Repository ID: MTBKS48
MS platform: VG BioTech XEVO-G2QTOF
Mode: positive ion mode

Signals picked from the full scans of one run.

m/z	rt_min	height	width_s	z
139.962	13.32	4.8e2	2	-
89.507	13.32	3.7e2	1	-
143.958	13.33	3.8e2	1	-
258.890	13.34	4.9e2	1	-
182.964	13.34	4.1e2	2	-
171.992	13.34	6.0e2	2	1
111.984	13.34	3.4e2	2	-
156.968	13.35	4.3e2	1	-
117.935	13.35	3.5e2	2	-
169.977	13.36	9.1e2	10	-
163.940	13.36	6.2e2	3	-
135.945	13.37	6.1e2	3	-
159.968	13.37	6.0e2	1	-
258.885	13.37	5.5e2	3	-
139.964	13.37	4.6e2	2	-
171.995	13.37	4.3e2	3	-
184.982	13.38	4.5e2	1	-
117.934	13.38	3.6e2	3	-
159.965	13.38	5.9e2	2	-
187.960	13.39	3.4e2	1	-
184.986	13.39	5.3e2	2	-
135.944	13.39	4.6e2	1	-
145.931	13.39	3.3e2	1	-
183.987	13.40	4.0e2	1	-
163.939	13.41	5.2e2	2	-
96.959	13.42	3.4e2	1	-
163.941	13.43	6.0e2	4	-
145.933	13.43	4.1e2	1	-
142.961	13.44	4.6e2	1	-
184.987	13.44	5.1e2	2	-
159.964	13.44	4.3e2	1	-
96.961	13.44	5.1e2	2	-
171.992	13.45	4.6e2	1	-
156.967	13.45	3.5e2	2	-
184.985	13.45	4.7e2	1	-
171.997	13.45	3.9e2	1	-
159.968	13.46	5.4e2	1	-
97.969	13.46	4.9e2	2	-
169.981	13.47	4.3e2	2	-
145.930	13.47	4.9e2	4	-
142.961	13.48	3.3e2	1	-
184.985	13.48	4.9e2	3	-
163.943	13.48	7.3e2	3	-
258.887	13.49	3.5e2	3	-
96.963	13.49	3.3e2	1	-
171.993	13.52	3.7e2	4	-
159.968	13.53	5.6e2	4	-
139.964	13.54	3.6e2	1	-
163.942	13.54	7.2e2	1	1
143.959	13.55	4.4e2	1	-
145.928	13.55	3.3e2	2	-
258.887	13.56	3.8e2	1	1
169.977	13.56	4.7e2	1	-
97.968	13.56	3.8e2	1	-
159.964	13.56	3.3e2	1	-
159.971	13.59	3.6e2	1	-
159.970	13.61	4.3e2	1	-
154.989	13.62	4.3e2	2	-
143.959	13.64	3.5e2	4	-
159.966	13.65	5.4e2	5	-
139.964	13.65	3.9e2	4	-
143.957	13.66	3.8e2	1	-
142.960	13.66	3.9e2	3	-
169.977	13.66	3.8e2	1	-
163.943	13.67	6.0e2	1	-
97.971	13.68	3.3e2	1	-
117.936	13.69	3.8e2	3	-
143.960	13.72	4.0e2	5	-
159.968	13.73	5.6e2	3	1
97.971	13.74	3.5e2	2	-
118.943	13.75	6.2e2	6	-
154.987	13.75	3.8e2	1	-
145.933	13.75	3.4e2	1	-
145.930	13.76	4.4e2	3	-
184.987	13.77	3.4e2	3	-
154.989	13.78	3.5e2	2	-
97.969	13.79	4.2e2	1	-
143.957	13.80	4.4e2	2	-
142.961	13.80	3.6e2	2	-
139.962	13.80	3.5e2	1	-
154.991	13.82	3.4e2	1	-
139.963	13.83	3.8e2	1	-
117.937	13.86	3.7e2	1	-
159.969	13.87	3.4e2	1	-
130.966	13.89	7.0e2	4	-
118.940	13.90	3.5e2	1	-
143.959	13.92	4.2e2	1	-
169.978	13.92	4.0e2	1	-
145.929	13.93	4.6e2	1	-
118.943	13.95	5.6e2	3	-
117.935	13.95	3.9e2	3	-
159.966	13.97	3.7e2	1	-
143.958	13.98	4.8e2	5	-
182.985	13.99	9.5e2	8	-
117.935	13.99	3.7e2	2	-
145.927	14.00	3.5e2	3	-
145.930	14.01	4.0e2	3	-
159.969	14.01	4.2e2	3	-
184.986	14.05	3.4e2	2	-
118.945	14.08	3.9e2	1	-
159.964	14.10	4.2e2	1	-
128.951	14.10	9.2e2	4	-
159.971	14.10	5.0e2	1	1
118.944	14.10	3.5e2	1	-
130.966	14.11	5.7e2	3	-
187.961	14.11	3.3e2	1	-
145.929	14.13	4.3e2	2	-
163.940	14.13	8.6e2	16	-
143.958	14.13	3.6e2	2	-
159.966	14.14	3.9e2	1	-
145.928	14.16	4.5e2	0	-
130.966	14.17	7.1e2	3	-
145.930	14.17	4.3e2	1	-
143.958	14.20	4.0e2	2	-
159.968	14.25	4.4e2	1	-
159.967	14.29	4.4e2	1	-
145.929	14.31	3.9e2	2	-
117.935	14.32	4.0e2	1	-
184.984	14.33	3.3e2	1	-
182.982	14.35	4.1e2	1	-
118.943	14.35	4.7e2	3	-
159.967	14.36	3.8e2	3	-
130.966	14.39	7.2e2	2	-
163.945	14.39	3.4e2	1	-
182.985	14.39	7.1e2	3	-
128.953	14.40	5.4e2	3	-
145.929	14.41	4.9e2	0	-
143.959	14.43	3.6e2	1	-
130.968	14.45	3.8e2	1	-
145.929	14.45	4.2e2	1	-
118.943	14.46	3.5e2	2	-
117.936	14.46	3.4e2	1	-
159.967	14.48	5.4e2	3	-
143.958	14.51	3.8e2	1	-
145.930	14.52	4.0e2	2	-
159.970	14.59	3.3e2	4	-
182.984	14.59	6.6e2	7	-
128.951	14.61	9.1e2	24	-
182.985	14.63	6.7e2	3	-
159.967	14.64	4.8e2	1	-
113.963	14.64	7.2e2	14	-
118.943	14.64	3.7e2	1	-
145.930	14.68	5.7e2	1	1
182.985	14.70	5.9e2	4	-
159.967	14.71	4.3e2	0	-
118.942	14.71	3.3e2	1	-
182.989	14.74	3.6e2	1	-
145.928	14.77	4.3e2	1	-
145.931	14.77	3.6e2	1	-
117.934	14.82	3.8e2	2	-
182.985	14.83	6.0e2	7	1
159.969	14.83	3.6e2	1	-
182.982	14.84	3.7e2	2	-
143.960	14.85	4.3e2	1	-
186.959	14.88	6.8e2	1	-
118.943	14.88	4.2e2	1	-
113.964	14.89	6.8e2	8	1
145.929	14.90	3.6e2	5	1
182.985	14.90	4.9e2	2	-
130.972	14.92	3.3e2	1	-
117.936	14.93	3.6e2	1	-
145.932	14.96	3.3e2	1	-
